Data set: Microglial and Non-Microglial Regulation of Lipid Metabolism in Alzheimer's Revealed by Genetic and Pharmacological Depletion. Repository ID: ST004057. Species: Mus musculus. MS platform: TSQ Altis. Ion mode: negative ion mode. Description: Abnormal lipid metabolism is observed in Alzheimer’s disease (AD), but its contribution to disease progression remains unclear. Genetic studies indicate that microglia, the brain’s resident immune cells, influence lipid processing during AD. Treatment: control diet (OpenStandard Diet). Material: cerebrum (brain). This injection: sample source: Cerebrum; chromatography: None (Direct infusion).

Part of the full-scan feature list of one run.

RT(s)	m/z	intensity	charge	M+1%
31	787.5	6.1e4	-	-
31	609.3	4.3e4	-	-
31	614.0	2.6e4	-	-
31	813.9	5.7e4	-	-
31	882.5	4.6e4	-	-
31	919.6	3.9e4	1	79
31	986.7	3.3e4	-	-
31	963.1	3.0e4	-	-
31	944.5	2.9e4	-	-
31	899.3	2.9e4	1	68
31	981.6	2.7e4	-	-
31	853.8	2.5e4	-	-
32	923.4	3.4e4	-	-
32	733.6	3.4e4	-	-
32	970.9	2.8e4	-	-
32	860.0	2.5e4	-	-
33	760.9	6.4e4	-	-
33	959.1	4.3e4	-	-
33	971.6	3.4e4	1	59
33	942.7	3.4e4	-	-
33	852.4	3.3e4	-	-
33	958.4	3.1e4	-	-
33	988.9	2.8e4	-	-
33	855.9	2.7e4	-	-
33	934.0	2.5e4	-	-
33	964.9	2.2e4	-	-
34	845.6	6.2e4	-	-
34	908.9	5.0e4	-	-
34	787.9	4.5e4	-	-
34	897.7	4.0e4	-	-
34	975.5	3.8e4	-	-
34	923.8	3.3e4	-	-
34	870.1	3.2e4	-	-
34	966.3	3.2e4	-	-
34	935.2	3.1e4	-	-
34	982.1	3.0e4	-	-
34	974.6	2.8e4	-	-
34	830.2	2.7e4	-	-
34	969.0	2.2e4	-	-
35	725.9	3.9e4	-	-
35	669.2	3.7e4	-	-
35	952.6	3.5e4	-	-
35	911.6	3.4e4	-	-
35	610.3	3.2e4	-	-
35	984.6	2.9e4	-	-
35	939.5	2.7e4	-	-
35	994.2	2.4e4	-	-
35	870.7	4.2e4	1	88
35	875.7	3.4e4	-	-
35	798.1	3.1e4	-	-
35	671.3	3.0e4	-	-
35	938.2	2.2e4	-	-
36	741.5	5.5e4	-	-
36	947.7	4.5e4	-	-
36	872.6	4.3e4	-	-
36	941.3	3.8e4	-	-
36	670.4	3.6e4	-	-
36	987.8	3.3e4	-	-
36	929.5	3.1e4	-	-
36	998.3	3.1e4	-	-
36	933.2	2.3e4	-	-
36	936.4	2.3e4	-	-
36	876.2	2.2e4	-	-
37	712.5	3.8e4	-	-
37	895.0	3.6e4	-	-
37	622.4	3.3e4	-	-
37	630.4	2.9e4	-	-
37	977.5	2.8e4	-	-
37	934.4	2.6e4	-	-
37	638.6	2.4e4	-	-
37	968.1	2.2e4	-	-
38	799.7	8.0e4	-	-
38	740.7	5.2e4	-	-
38	913.6	3.8e4	-	-
38	927.5	2.9e4	-	-
38	901.1	2.4e4	-	-
38	650.7	1.8e4	-	-
39	827.7	7.6e4	-	-
39	677.4	5.3e4	-	-
39	720.9	4.6e4	-	-
39	892.8	4.0e4	-	-
39	927.9	3.4e4	-	-
39	956.1	2.7e4	1	79
39	970.3	2.6e4	-	-
39	708.3	5.5e4	-	-
39	876.7	4.4e4	-	-
39	666.4	3.5e4	-	-
39	996.6	3.2e4	-	-
39	983.5	2.8e4	-	-
39	967.4	2.5e4	-	-
39	976.0	2.5e4	-	-
40	851.6	4.5e4	1	86
40	816.1	4.4e4	-	-
40	924.6	3.6e4	-	-
40	633.1	3.3e4	-	-
40	629.4	3.1e4	-	-
40	936.8	3.0e4	-	-
40	990.8	2.9e4	-	-
40	932.5	2.7e4	-	-
40	985.1	2.6e4	-	-
40	653.6	2.4e4	-	-
41	813.6	7.3e4	-	-
41	940.3	3.9e4	-	-
41	930.1	3.3e4	-	-
41	949.5	3.0e4	-	-
41	697.7	2.8e4	-	-
42	895.7	4.9e4	-	-
43	871.5	4.5e4	-	-
43	983.8	2.8e4	-	-
43	912.0	2.0e4	-	-
43	655.4	4.6e4	-	-
43	882.7	4.6e4	-	-
43	736.8	4.3e4	-	-
43	914.4	3.7e4	-	-
43	996.4	3.1e4	-	-
43	979.7	2.8e4	-	-
43	926.8	2.8e4	-	-
43	968.6	2.6e4	-	-
43	977.1	2.5e4	-	-
43	853.9	2.4e4	-	-
43	704.1	2.3e4	-	-
43	636.6	2.1e4	-	-
44	737.5	5.9e4	-	-
44	861.6	5.6e4	-	-
44	771.5	5.3e4	-	-
44	997.8	3.5e4	-	-
44	958.6	3.1e4	-	-
44	978.1	3.0e4	-	-
44	955.6	3.0e4	-	-
44	938.2	2.4e4	-	-
45	637.4	5.2e4	-	-
45	872.2	4.0e4	-	-
45	986.8	3.9e4	-	-
45	649.1	3.4e4	-	-
45	949.9	3.0e4	-	-
45	623.9	2.9e4	-	-
45	954.9	2.8e4	-	-
45	682.2	2.7e4	-	-
45	852.1	2.7e4	-	-
45	972.3	2.3e4	-	-
46	959.4	4.3e4	-	-
46	967.6	2.9e4	-	-
46	923.3	2.7e4	-	-
46	904.0	1.9e4	-	-
47	869.3	4.0e4	-	-
47	707.0	2.4e4	-	-
47	829.9	2.3e4	-	-
47	929.7	2.1e4	-	-
47	813.0	6.8e4	-	-
47	725.0	6.7e4	-	-
47	656.0	3.8e4	-	-
47	946.9	3.7e4	-	-
47	605.4	3.4e4	-	-
47	963.0	3.1e4	-	-
47	913.2	2.6e4	-	-
47	964.7	2.6e4	-	-
47	934.1	2.0e4	-	-
47	905.0	1.8e4	-	-
47	993.1	1.8e4	-	-
48	612.4	3.9e4	-	-
48	626.5	3.1e4	-	-
48	935.6	3.1e4	-	-
48	990.5	2.8e4	-	-
48	651.1	2.6e4	-	-
49	978.9	3.1e4	-	-
49	605.8	2.4e4	-	-
50	917.7	5.4e4	-	-
50	657.4	5.0e4	-	-
50	662.4	3.6e4	-	-
50	936.0	3.2e4	-	-
50	902.9	3.2e4	-	-
50	628.3	2.8e4	-	-
50	900.1	2.7e4	-	-
50	982.2	1.8e4	-	-
51	907.0	3.6e4	-	-
51	991.4	2.5e4	-	-
51	945.8	2.2e4	-	-
51	932.0	2.2e4	-	-
51	927.5	3.7e4	-	-
51	962.5	3.4e4	-	-
51	926.1	2.4e4	-	-
52	713.0	3.5e4	-	-
52	920.9	2.3e4	-	-
52	973.2	2.1e4	-	-
53	697.9	3.4e4	-	-
53	959.6	2.7e4	-	-
53	941.2	2.2e4	-	-
54	916.6	4.0e4	-	-
54	692.8	2.7e4	-	-
54	968.1	2.1e4	-	-
55	734.0	2.6e4	-	-
55	971.3	2.3e4	-	-
55	953.6	3.2e4	-	-
55	938.1	3.1e4	-	-
55	927.0	2.8e4	-	-
56	989.2	3.0e4	-	-
58	990.2	3.1e4	-	-
58	940.9	2.2e4	-	-
